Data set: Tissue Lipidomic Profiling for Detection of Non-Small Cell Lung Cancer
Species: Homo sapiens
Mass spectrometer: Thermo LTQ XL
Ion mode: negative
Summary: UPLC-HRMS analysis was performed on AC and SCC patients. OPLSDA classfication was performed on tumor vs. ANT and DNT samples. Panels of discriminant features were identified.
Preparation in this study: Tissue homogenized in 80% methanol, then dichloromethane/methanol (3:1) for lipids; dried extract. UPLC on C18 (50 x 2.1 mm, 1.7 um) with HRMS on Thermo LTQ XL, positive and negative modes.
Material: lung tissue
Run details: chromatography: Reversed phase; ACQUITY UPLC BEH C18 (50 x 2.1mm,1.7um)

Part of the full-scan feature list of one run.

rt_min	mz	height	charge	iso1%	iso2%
8.17	599.5209	5.9e4	-	-	-
8.17	230.0465	5.6e4	-	-	-
8.17	144.9906	5.5e4	-	-	-
8.17	210.8833	5.3e4	-	-	-
8.17	311.1687	4.9e4	-	-	-
8.17	183.0750	4.9e4	-	-	-
8.17	234.0417	4.8e4	-	-	-
8.19	167.0353	1.8e5	-	-	-
8.19	191.0454	8.4e4	-	-	-
8.19	180.0301	4.7e4	-	-	-
8.21	160.0142	9.3e4	-	-	-
8.21	275.0400	7.0e4	-	-	-
8.21	236.0573	6.7e4	-	-	-
8.21	928.5925	6.6e4	-	-	-
8.21	136.0391	4.9e4	-	-	-
8.21	218.0513	4.7e4	-	-	-
8.23	122.0346	1.8e5	-	-	-
8.23	571.4978	1.4e5	-	-	-
8.23	827.6303	1.4e5	-	-	-
8.23	862.5973	1.0e5	1	55	-
8.23	271.2279	8.3e4	-	-	-
8.23	191.0354	7.9e4	-	-	-
8.23	186.0664	6.7e4	-	-	-
8.23	844.5638	4.7e4	-	-	-
8.25	235.0625	2.3e5	-	-	-
8.25	906.6151	9.3e4	-	-	-
8.25	170.0461	8.0e4	-	-	-
8.25	199.0617	7.9e4	-	-	-
8.25	248.0287	7.4e4	-	-	-
8.25	139.0137	6.9e4	-	-	-
8.25	179.0351	6.7e4	-	-	-
8.25	303.2330	5.5e4	-	-	-
8.25	948.6205	5.3e4	-	-	-
8.27	838.5965	3.7e5	1	50	-
8.27	812.5818	2.1e5	1	60	-
8.27	826.5979	1.7e5	-	-	-
8.27	161.0094	9.7e4	-	-	-
8.27	196.0508	8.0e4	-	-	-
8.27	237.0413	6.8e4	-	-	-
8.27	218.0466	6.7e4	-	-	-
8.27	206.0464	6.6e4	-	-	-
8.27	209.0661	5.5e4	-	-	-
8.29	598.5173	2.0e5	-	-	-
8.29	728.5589	1.0e5	-	-	-
8.29	700.9088	5.8e4	-	-	-
8.29	190.0250	4.7e4	-	-	-
8.31	176.0456	8.2e4	-	-	-
8.31	211.0618	6.7e4	-	-	-
8.31	294.1794	6.0e4	-	-	-
8.33	158.0349	3.3e5	-	-	-
8.33	212.0459	6.9e4	-	-	-
8.33	149.0233	6.0e4	-	-	-
8.33	724.9114	5.9e4	-	-	-
8.33	572.5018	5.1e4	-	-	-
8.33	126.0184	5.1e4	-	-	-
8.33	180.9724	4.9e4	-	-	-
8.34	771.5750	9.0e4	-	-	-
8.34	111.0186	7.2e4	-	-	-
8.34	156.0303	7.1e4	-	-	-
8.34	647.4661	6.6e4	-	-	-
8.34	182.0085	5.6e4	-	-	-
8.36	761.5181	1.1e5	-	-	-
8.36	215.0567	5.4e4	-	-	-
8.36	135.0552	5.3e4	-	-	-
8.36	150.0185	4.6e4	-	-	-
8.38	858.6138	2.2e5	-	-	-
8.38	177.0296	9.6e4	-	-	-
8.38	113.0230	7.8e4	-	-	-
8.38	236.0284	7.2e4	-	-	-
8.38	192.0305	6.8e4	-	-	-
8.38	874.6177	6.0e4	-	-	-
8.38	269.2123	5.3e4	-	-	-
8.38	165.0295	5.3e4	-	-	-
8.38	153.0294	5.1e4	-	-	-
8.40	133.0130	3.7e5	-	-	-
8.40	116.0339	6.2e4	-	-	-
8.40	179.0553	6.0e4	-	-	-
8.40	162.0663	5.5e4	-	-	-
8.42	116.0241	4.5e5	-	-	-
8.42	145.0509	1.4e5	-	-	-
8.42	207.0305	9.6e4	-	-	-
8.42	174.0664	7.3e4	-	-	-
8.42	193.0510	7.0e4	-	-	-
8.42	262.0733	5.8e4	-	-	-
8.42	212.0571	5.6e4	-	-	-
8.42	159.0553	5.1e4	-	-	-
8.42	166.0136	4.9e4	-	-	-
8.44	898.5793	2.0e5	1	51	-
8.44	770.5713	1.8e5	-	-	-
8.44	820.5635	1.1e5	-	-	-
8.44	795.5861	7.9e4	-	-	-
8.44	200.0458	7.8e4	-	-	-
8.44	313.2386	7.0e4	-	-	-
8.44	847.5834	6.7e4	-	-	-
8.44	227.0569	6.7e4	-	-	-
8.44	136.9980	6.6e4	-	-	-
8.44	110.0234	5.8e4	-	-	-
8.44	292.0553	4.9e4	-	-	-
8.46	239.0282	2.1e5	-	-	-
8.46	123.9007	1.5e5	-	-	-
8.46	853.5799	8.4e4	-	-	-
8.46	198.0777	4.9e4	-	-	-
8.46	221.0576	4.9e4	-	-	-
8.46	160.9982	4.7e4	-	-	-
8.48	225.0124	2.3e5	-	-	-
8.48	152.0341	9.1e4	-	-	-
8.48	163.0503	7.4e4	-	-	-
8.48	183.0751	5.8e4	-	-	-
8.48	204.0295	5.2e4	-	-	-
8.50	690.5087	5.8e5	1	46	-
8.50	918.6093	1.1e5	1	76	-
8.50	575.5010	9.2e4	-	-	-
8.50	185.0348	7.6e4	-	-	-
8.50	879.5953	6.6e4	-	-	-
8.50	830.5251	6.2e4	-	-	-
8.50	175.0503	4.8e4	-	-	-
8.52	852.5771	1.6e5	-	-	-
8.52	234.0664	8.4e4	-	-	-
8.52	868.6075	7.7e4	-	-	-
8.52	239.0571	6.0e4	-	-	-
8.52	260.9832	5.1e4	-	-	-
8.52	932.6253	5.1e4	-	-	-
8.52	218.0466	4.9e4	-	-	-
8.52	202.0614	4.6e4	-	-	-
8.54	853.6451	2.8e5	1	41	-
8.54	772.5961	9.8e4	-	-	-
8.54	289.0555	8.7e4	-	-	-
8.54	576.4950	7.1e4	-	-	-
8.54	205.0514	6.7e4	-	-	-
8.54	104.0240	6.0e4	-	-	-
8.56	601.5172	3.2e5	1	42	-
8.56	574.4979	2.3e5	-	-	-
8.56	117.0190	9.7e4	-	-	-
8.56	150.0297	9.1e4	-	-	-
8.56	178.0249	5.0e4	-	-	-
8.56	847.5499	4.9e4	-	-	-
8.58	687.5166	7.6e4	-	-	-
8.58	815.5994	4.7e4	-	-	-
8.60	763.5461	2.0e5	1	51	-
8.60	747.5666	1.8e5	1	41	-
8.60	198.0665	6.6e4	-	-	-
8.60	692.5149	6.3e4	-	-	-
8.61	248.0823	4.6e4	-	-	-
8.63	864.6128	2.2e5	1	53	-
8.63	173.0347	6.5e4	-	-	-
8.63	220.0622	5.7e4	-	-	-
8.65	686.5137	1.5e5	-	-	-
8.65	1058.6420	9.3e4	-	-	-
8.65	301.0848	9.0e4	-	-	-
8.65	233.0465	5.6e4	-	-	-
8.67	898.6076	2.7e5	1	63	-
8.67	866.6268	1.5e5	-	-	-
8.67	1109.6601	1.2e5	-	-	-
8.67	168.0558	6.8e4	-	-	-
8.67	610.5413	5.4e4	-	-	-
8.67	169.0859	5.0e4	-	-	-
8.69	948.6195	5.5e5	1	53	21
8.69	179.0553	8.5e4	-	-	-
8.69	188.0094	5.5e4	-	-	-
8.69	159.0553	5.5e4	-	-	-
8.69	204.9563	5.3e4	-	-	-
8.69	202.0251	5.2e4	-	-	-
8.71	777.6118	2.2e5	-	-	-
8.71	303.2330	7.3e4	-	-	-
8.71	784.5119	7.2e4	1	73	-
8.71	880.5328	6.9e4	-	-	-
8.71	473.2824	5.0e4	-	-	-
8.71	232.0623	5.0e4	-	-	-
8.73	762.5316	5.3e5	1	43	-
8.73	132.0191	4.3e5	-	-	-
8.73	901.5821	3.5e5	-	-	-
8.73	1108.6565	1.7e5	-	-	-
8.73	221.0463	1.3e5	-	-	-
8.73	325.0944	5.0e4	-	-	-
8.75	265.0735	9.9e4	-	-	-
8.75	189.0297	6.3e4	-	-	-
8.75	164.0455	6.1e4	-	-	-
8.75	150.0185	5.2e4	-	-	-
8.79	758.5340	6.2e4	-	-	-
8.79	240.9264	5.2e4	-	-	-
8.79	206.0713	4.8e4	-	-	-
8.81	380.0884	2.0e5	-	-	-
8.81	902.5858	1.9e5	-	-	-
8.81	766.4669	1.4e5	-	-	-
8.81	702.5439	9.9e4	-	-	-
8.81	191.0279	7.3e4	-	-	-
8.81	362.7147	7.2e4	-	-	-
8.81	210.0302	7.1e4	-	-	-
8.81	215.8372	7.0e4	-	-	-
8.81	867.5808	6.7e4	-	-	-
8.81	899.5662	5.8e4	-	-	-
8.81	156.0305	5.5e4	-	-	-
8.81	311.1690	5.5e4	-	-	-
8.81	715.5116	5.0e4	-	-	-
8.83	187.9411	3.2e5	-	-	-
8.83	159.0190	7.8e4	-	-	-
8.83	191.6364	7.0e4	-	-	-
8.83	849.5505	6.3e4	-	-	-
8.83	160.9982	5.8e4	-	-	-
8.83	101.0230	5.6e4	-	-	-
